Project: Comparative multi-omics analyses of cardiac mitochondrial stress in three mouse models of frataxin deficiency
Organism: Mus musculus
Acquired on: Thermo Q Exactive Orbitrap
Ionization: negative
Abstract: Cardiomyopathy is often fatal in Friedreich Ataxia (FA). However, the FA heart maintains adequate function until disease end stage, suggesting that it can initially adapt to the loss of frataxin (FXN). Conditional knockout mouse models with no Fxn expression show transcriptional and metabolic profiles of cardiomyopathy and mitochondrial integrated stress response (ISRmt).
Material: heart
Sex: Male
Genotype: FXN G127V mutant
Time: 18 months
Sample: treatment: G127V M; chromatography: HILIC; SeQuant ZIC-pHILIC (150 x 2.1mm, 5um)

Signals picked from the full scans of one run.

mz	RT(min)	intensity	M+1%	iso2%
212.090	7.44	3.8e4	-	-
288.076	7.44	2.2e4	-	-
177.088	7.44	1.7e4	-	-
256.971	7.44	1.7e4	-	-
116.043	7.44	1.7e4	-	-
152.071	7.44	1.6e4	-	-
201.113	7.44	1.5e4	-	-
188.046	7.44	1.5e4	-	-
127.034	7.44	1.1e4	-	-
169.929	7.46	2.1e4	-	-
340.987	7.46	1.3e4	-	-
276.978	7.46	1.2e4	-	-
125.047	7.46	1.0e4	-	-
343.037	7.48	2.1e4	-	-
381.009	7.50	8.5e4	-	-
178.978	7.50	2.6e4	-	-
285.026	7.50	2.5e4	-	-
179.014	7.50	1.4e4	-	-
183.066	7.50	1.1e4	-	-
359.014	7.52	8.5e4	-	-
181.009	7.52	2.9e4	-	-
204.000	7.52	2.7e4	-	-
356.964	7.52	2.3e4	-	-
236.992	7.52	2.3e4	-	-
246.981	7.52	2.1e4	-	-
338.998	7.52	2.0e4	-	-
181.072	7.52	1.3e4	-	-
241.035	7.52	1.3e4	-	-
132.982	7.54	5.7e4	-	-
128.040	7.54	2.3e4	-	-
128.031	7.54	1.7e4	-	-
150.948	7.54	1.4e4	-	-
168.836	7.54	1.4e4	-	-
205.025	7.54	1.3e4	-	-
256.996	7.57	3.3e4	-	-
170.833	7.57	2.1e4	-	-
125.900	7.57	2.0e4	-	-
414.984	7.57	1.3e4	-	-
334.970	7.57	1.2e4	-	-
447.034	7.59	2.0e4	-	-
